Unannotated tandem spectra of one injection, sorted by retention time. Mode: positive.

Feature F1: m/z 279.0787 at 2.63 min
<mass>124.0616 108.0170 204.0260 155.9894 92.0198 186.0140 213.0965 279.0783 122.0456 125.0643 95.0314 205.0286 123.0532 110.0331 109.0200</mass>
<abundance>100 63 51 43 27 25 19 10 9 6 6 4 4 3 3</abundance>

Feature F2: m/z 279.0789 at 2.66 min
<mass>124.0615 108.0168 204.0263 155.9894 92.0198 186.0138 213.0965 279.0791 122.0457 109.0211 125.0649 95.0315 123.0532 93.0253 110.0332 205.0279 206.0221</mass>
<abundance>100 55 50 38 27 21 20 8 7 6 5 5 5 3 3 3 3</abundance>

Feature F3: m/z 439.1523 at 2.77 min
<mass>439.1530 437.2281 437.1717 297.0918 226.0999 307.1009 275.0688 213.1092 179.0536 228.1195</mass>
<abundance>100 18 3 2 2 2 2 2 2 2</abundance>

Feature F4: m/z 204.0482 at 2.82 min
<mass>162.0337 144.0212 116.0233 163.0360 89.0088</mass>
<abundance>100 39 22 7 6</abundance>

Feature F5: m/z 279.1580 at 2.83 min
<mass>120.0549 124.0617 149.0006 103.0262 86.0654 155.9902 119.0576 123.0553 79.0209 146.0775</mass>
<abundance>100 16 11 10 10 7 7 7 5 5</abundance>

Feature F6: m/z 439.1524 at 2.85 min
<mass>439.1538 184.0546 86.0658 405.9168 366.1199 387.9093 437.2214 437.1663 185.0594 359.1654 391.9393 97.0365 190.9813 414.9551 303.0059 307.1384 158.0927 302.0852 343.1105</mass>
<abundance>100 53 10 10 8 7 6 6 5 5 5 5 4 4 4 4 4 4 3</abundance>

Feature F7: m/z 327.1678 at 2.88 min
<mass>327.1695 325.1508 265.1659 137.0351 309.1537 147.0560 147.0205 173.0753 119.0225 250.1700 266.1700 133.0764 163.0188 159.0568 183.0099 95.0579 179.0118 213.0752 107.0214 161.0373 211.0490</mass>
<abundance>100 41 21 15 12 11 10 9 9 9 7 7 6 6 6 6 6 6 6 6 5</abundance>

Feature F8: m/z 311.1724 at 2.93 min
<mass>311.1722 120.0561 309.1573 309.1191 145.0777 207.1222 163.0902 133.0790 191.0878 136.0543 178.0664 149.0742 103.0258 121.0377 135.0549 281.0612 251.1078 131.0252</mass>
<abundance>100 13 4 4 3 2 2 2 2 2 2 2 2 2 1 1 1 1</abundance>

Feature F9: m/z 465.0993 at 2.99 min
<mass>303.0394 184.0539 304.0440 131.0250 133.0393 195.0478 267.0989 132.0787 248.0353 281.0907 135.0559 175.0178</mass>
<abundance>100 24 19 5 5 4 4 4 4 4 4 4</abundance>

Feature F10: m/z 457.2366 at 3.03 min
<mass>457.2365 455.2238 297.1000 285.1078 229.0696 162.0450 277.1666 131.0247 137.0368 315.1059 161.0379 298.1195 147.0209 145.0441 173.0401 163.0492 138.0387 149.0741 455.2726 201.1458 203.0359</mass>
<abundance>100 18 15 6 6 6 5 5 5 4 4 4 4 4 4 3 3 3 3 3 3</abundance>

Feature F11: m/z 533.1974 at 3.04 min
<mass>533.1961 336.1083 205.0302 531.3085 293.1300 217.1050 531.2673 307.1333 140.0468 387.1414 279.1066 233.1001 469.1906 145.0788 105.0413 161.0406 203.1228 361.0140 444.1905 515.2601 215.1250</mass>
<abundance>100 18 9 8 7 7 6 6 6 6 5 5 5 5 5 5 5 5 4 4 4</abundance>

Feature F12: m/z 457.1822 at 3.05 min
<mass>455.2191 277.1668 179.0489 457.1807 295.1729 455.2698 387.1874 119.0574 184.0552 296.1756 175.0580 275.1417 119.0269 247.9991 385.1723 324.0138</mass>
<abundance>100 35 29 28 26 23 21 17 17 16 16 16 15 15 15 15</abundance>

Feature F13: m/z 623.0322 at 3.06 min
<mass>623.0320 540.0040 477.9857 558.0148 393.9635 475.9893 455.9829 415.9669 541.0072 317.0556 413.9698 331.9443 351.9519 457.9775 289.9315 478.9818 290.9162 353.9480 355.1630 287.9359 291.9277 395.9582</mass>
<abundance>100 88 36 30 21 21 20 12 11 11 11 10 9 7 6 4 4 4 4 4 4 4</abundance>

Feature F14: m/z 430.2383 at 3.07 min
<mass>216.1066 159.0434 123.0913 217.1103 115.0122 430.2371 102.0643 242.1251 99.0164 84.0501 176.0715 303.0382</mass>
<abundance>100 34 16 13 9 9 6 5 4 4 3 3</abundance>

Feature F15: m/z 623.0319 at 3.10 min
<mass>623.0312 540.0041 477.9857 558.0146 393.9640 475.9895 455.9823 415.9671 413.9705 541.0062 331.9443 351.9514 457.9793 289.9322 353.9471 290.9170 478.9824 373.9582</mass>
<abundance>100 81 31 26 17 16 16 13 11 9 9 6 5 4 4 4 4 4</abundance>

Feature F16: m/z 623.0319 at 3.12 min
<mass>623.0317 540.0042 477.9851 558.0147 393.9634 475.9903 455.9839 415.9667 413.9718 331.9440 541.0051 457.9791 289.9324 351.9526 290.9164 478.9848 287.9362 269.9240 291.9253 353.9475</mass>
<abundance>100 81 30 26 20 19 16 13 12 10 10 7 6 6 4 4 4 4 4 4</abundance>

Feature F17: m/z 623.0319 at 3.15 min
<mass>623.0317 540.0038 477.9853 558.0149 393.9637 475.9900 455.9823 413.9706 331.9438 415.9669 351.9509 541.0055 289.9308 457.9803 290.9154 329.9494 353.9474 373.9580 478.9837 333.9388 291.9287 395.9600</mass>
<abundance>100 94 35 29 22 22 19 14 13 13 10 10 6 5 5 5 4 4 4 4 4 4</abundance>

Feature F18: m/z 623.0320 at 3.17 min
<mass>623.0310 540.0043 477.9857 558.0155 393.9644 475.9906 455.9835 413.9713 415.9670 331.9453 541.0062 289.9320 351.9519 457.9800 353.9471 290.9151 395.9601 329.9485 205.0305 287.9365 125.9664 373.9583 311.9376 269.9230 291.9266</mass>
<abundance>100 94 37 28 21 21 17 15 14 10 10 8 8 7 5 5 5 4 4 4 4 4 4 4 4</abundance>

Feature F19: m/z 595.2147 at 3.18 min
<mass>595.2151 398.1284 399.1339 368.1146 380.1128 367.1045 189.0329 184.0574 369.1291 381.1232 593.2129 593.3690 565.1954 547.1976 140.0423 287.0438 345.1271 137.0359 337.1086 349.0880 383.1052 593.2945 400.1415 561.2714 384.1006 326.1046 325.1960</mass>
<abundance>100 31 9 5 5 3 3 2 2 2 2 2 2 2 2 2 2 2 2 2 2 2 1 1 1 1 1</abundance>

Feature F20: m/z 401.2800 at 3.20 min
<mass>401.2799 399.2059 159.0943 399.2606 145.0806 133.0766 107.0571 133.9453 149.0717 157.0761 97.0339 115.9326 213.1054 175.0572 83.0553 123.0533 93.0413 299.0807</mass>
<abundance>100 15 7 7 6 5 5 5 4 4 4 4 4 4 4 3 3 3</abundance>

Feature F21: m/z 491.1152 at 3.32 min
<mass>287.0443 288.0488 157.0796 133.0770 120.0546 159.0923 489.2076 173.0766 474.2838 237.1476 307.1061 475.2559 233.1474 145.0793 419.1672 109.0374 285.0774 489.3058 107.0581 261.1432 143.0603 471.3207 165.0688 133.0375 189.0414 137.0367 147.0564 162.0373 472.2972 283.1068 163.0535 267.2178 220.0845 97.0380 147.0183 161.0768</mass>
<abundance>100 13 12 9 9 8 7 7 7 6 6 6 6 6 6 6 6 6 6 5 5 5 5 5 5 5 5 5 5 5 5 5 5 5 4 4</abundance>

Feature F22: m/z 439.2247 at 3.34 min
<mass>439.2254 369.1796 167.0489 437.2093 181.0673 203.0325 259.1539 193.0684 277.1620 211.0814 149.0376 163.0521 257.0325 370.1875 185.0222 282.1573 133.0788 147.0215 213.1472 326.0764 123.0151 107.0597 147.0572 257.1234 327.1167 327.1558 131.0594 139.0148 165.1064 103.0252 208.0826 350.1879</mass>
<abundance>100 13 9 6 4 3 3 3 3 3 2 2 2 2 2 1 1 1 1 1 1 1 1 1 1 1 1 1 1 1 1 1</abundance>

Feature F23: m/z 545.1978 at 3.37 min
<mass>365.1127 545.1968 366.1170 219.0450 543.2747 367.1206 163.0927 543.2470 542.3071</mass>
<abundance>100 82 20 6 4 4 3 3 3</abundance>

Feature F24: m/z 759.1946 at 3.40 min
<mass>287.0435 213.0750 147.0215 288.0482 127.0156 184.0551 119.0222 243.0344 441.2407 383.1928 367.1943 327.1125</mass>
<abundance>100 19 11 11 6 6 4 4 3 3 3 3</abundance>

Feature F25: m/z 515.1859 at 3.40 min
<mass>335.1006 515.1860 513.3114 336.1080 159.0950 155.0624 157.0780 498.2920 483.3093 187.0963 512.2503 281.1460 161.0757 187.1292 497.2806 189.1146 184.0542 269.1438 111.0529 215.1286 207.0832 229.1016 263.1221 215.0898 95.0567 201.1048 337.1051 121.0409 191.1239 285.1322 375.1098 129.0765 279.1208 499.2821</mass>
<abundance>100 81 23 17 11 9 9 9 8 7 7 7 6 6 6 6 6 6 6 6 6 6 5 5 5 5 5 5 5 5 5 5 5 5</abundance>

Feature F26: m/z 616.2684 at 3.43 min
<mass>454.2303 540.0053 204.0837 163.0166 455.2336 292.1920 308.1879 477.9876 147.0212 455.9892 475.9865 287.0443 393.9684 558.0129 415.9648 331.9445 234.0969 167.0501 413.9689 184.0546 456.2412 164.0248 309.1884 245.9193 613.3477 248.9669 291.9245 351.9553 161.0404 436.2265 451.0980 275.1589 220.0787 205.0874 177.0354 237.1054</mass>
<abundance>100 40 34 24 18 17 15 14 13 12 12 11 11 10 9 9 9 7 6 6 6 5 5 5 5 4 4 4 4 4 4 4 4 4 4 3</abundance>

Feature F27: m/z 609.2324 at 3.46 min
<mass>609.2291 412.1430 413.1553 607.3274 159.0181 398.1273 147.0200 397.1140 287.0395 309.1905 288.0480 394.1277 414.1489 383.1389 111.0544 167.0487 579.2067 105.0414 135.0578 327.1100 449.0765 235.0743 399.1336 353.1556 381.1295</mass>
<abundance>100 39 8 7 6 6 6 6 5 4 4 4 3 3 3 3 3 2 2 2 2 2 2 2 2</abundance>

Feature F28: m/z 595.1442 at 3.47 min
<mass>147.0213 287.0432 148.0248 291.0749 288.0467 119.0230</mass>
<abundance>100 33 10 7 7 6</abundance>

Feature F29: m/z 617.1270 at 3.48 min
<mass>540.0041 617.1269 558.0146 477.9848 331.0688 475.9882 455.9839 147.0212 309.0250 393.9637 415.9657 331.9443 308.0202 413.9704 457.9765 167.0486 351.9498 287.9358 289.9333 332.0741 352.9379 495.9961 353.9461 290.9154 269.9227 379.0287 391.9644 454.2230 411.9785 206.9520 354.9282 329.9466</mass>
<abundance>100 81 40 37 32 27 21 18 18 18 13 13 12 11 9 7 6 5 5 5 4 4 4 4 4 4 4 4 3 3 3 3</abundance>

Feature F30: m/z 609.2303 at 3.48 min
<mass>609.2296 412.1429 189.0333 147.0211 159.0216 414.1544 413.1504 397.1179 607.3040 167.0477 203.0494 398.1328 217.0670 287.0438 399.1253 205.0328 415.1679 184.0583 579.2200 607.2252 137.0015 191.0532 148.0212 265.0939 125.0708 151.0158 297.1384 153.0331 119.0216 379.0315</mass>
<abundance>100 53 29 26 24 24 16 10 10 9 9 8 7 7 6 5 5 5 5 4 4 4 4 4 4 4 4 4 4 4</abundance>

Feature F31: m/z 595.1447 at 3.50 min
<mass>147.0213 287.0434 148.0249 288.0460 119.0232 291.0742</mass>
<abundance>100 45 12 9 5 4</abundance>

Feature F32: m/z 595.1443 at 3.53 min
<mass>147.0213 287.0432 288.0466 148.0247 119.0232</mass>
<abundance>100 62 10 10 7</abundance>

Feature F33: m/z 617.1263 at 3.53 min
<mass>617.1266 540.0037 331.0692 477.9870 558.0157 393.9660 475.9890 147.0209 455.9838 308.0197 332.0723 309.0241 413.9709 415.9656 331.9457 351.9542 353.9478 287.0450 289.9322 379.0231 457.9775 373.9558 167.0487 371.9615 411.9792 311.9330 290.9159 310.0231 395.9617 269.9288 352.9352 292.9108</mass>
<abundance>100 81 56 31 28 21 20 19 18 15 13 13 12 11 9 8 7 7 6 5 5 4 4 4 3 3 3 3 3 3 3 2</abundance>

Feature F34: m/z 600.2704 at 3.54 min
<mass>438.2336 204.0847 147.0211 292.1911 439.2359 148.0242 420.2220 454.2291 288.0473 287.0432 163.0171 293.1952 289.0514 275.1638 205.0884 167.0501 218.0992 184.0534 440.2395 221.1144 149.0267 455.2305 421.2178 220.0805 437.1959 318.1742 597.3653</mass>
<abundance>100 55 45 33 29 15 13 10 10 10 9 8 8 8 7 7 7 7 6 5 5 5 4 4 3 3 3</abundance>

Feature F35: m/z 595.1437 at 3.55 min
<mass>147.0213 287.0431 148.0243 288.0457 119.0230</mass>
<abundance>100 51 11 9 7</abundance>

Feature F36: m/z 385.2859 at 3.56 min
<mass>385.2852 383.2676 133.0783 324.3241 159.0949 107.0562 109.0723 369.1629 119.0597 251.1636 197.1072 91.0266 161.1104 183.0979 287.1090 108.0616 383.1916 215.1242 137.0387 137.0750</mass>
<abundance>100 6 6 5 4 4 4 3 3 3 3 2 2 2 2 2 2 2 2 2</abundance>

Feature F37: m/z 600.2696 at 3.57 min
<mass>438.2352 204.0848 147.0215 184.0539 439.2365 148.0257 292.1898 331.1469 454.2277 167.0489 288.0464 218.0973 275.1614 151.0161 163.0186 598.3291 181.0321 597.3216 373.1183 235.1162 289.0483 420.2214 137.0391 598.4089 153.0320 421.2099 179.0504 205.0889 185.1149 277.1664 485.1300 201.1115 125.0687 295.1449 309.1942 329.1609</mass>
<abundance>100 58 57 29 25 20 17 13 11 10 10 10 10 10 9 9 8 8 7 7 7 7 7 7 6 6 6 6 6 6 6 5 5 5 5 5</abundance>

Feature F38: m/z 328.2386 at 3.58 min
<mass>184.1141 166.1014 130.0982 212.1468 95.0569 202.1269 185.1165 194.1359 138.1035 148.0898 125.0715 140.1193 109.0728 121.0768 107.0573 93.0411 310.2291 167.1028 149.0734 137.0713 81.0386 119.0605 167.0837 326.3667 83.0538 201.0760 283.1618 131.0620 112.0855 120.0544 292.2191</mass>
<abundance>100 46 26 12 12 12 11 10 9 9 6 6 6 6 6 5 5 5 5 5 5 5 5 5 4 4 4 3 3 3 3</abundance>

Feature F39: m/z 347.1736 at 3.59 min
<mass>201.0726 301.1440 271.1316 283.1322 329.1400 227.0919 161.0388 243.1341 159.0601 145.0776 173.0493 219.0853 202.0774 272.1334 163.0528 255.1350 161.0744 187.0928 185.0771 330.1650 265.1476 169.0795 188.0663 213.0756 171.0607 143.0636 175.0671 131.0616 189.0713 284.1348 219.0609 173.0772 119.0586 162.0422 265.1192 109.0358</mass>
<abundance>100 88 84 49 43 37 29 26 26 19 18 16 15 14 14 13 13 13 11 10 10 10 10 9 9 8 8 8 8 8 8 7 7 7 7 7</abundance>

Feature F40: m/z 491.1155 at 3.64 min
<mass>345.0517 330.0276 346.0548 313.0239 314.0301 331.0697 331.0313</mass>
<abundance>100 17 16 16 7 3 3</abundance>

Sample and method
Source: Trachymyrmex septentrionalis and its fungal garden
Mass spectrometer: impact HD
Chamber: top
Extract: dichloromethane:methanol 2:1
Latitude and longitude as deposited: 34.69 N, 78.62 W
Material: fungus garden
Study: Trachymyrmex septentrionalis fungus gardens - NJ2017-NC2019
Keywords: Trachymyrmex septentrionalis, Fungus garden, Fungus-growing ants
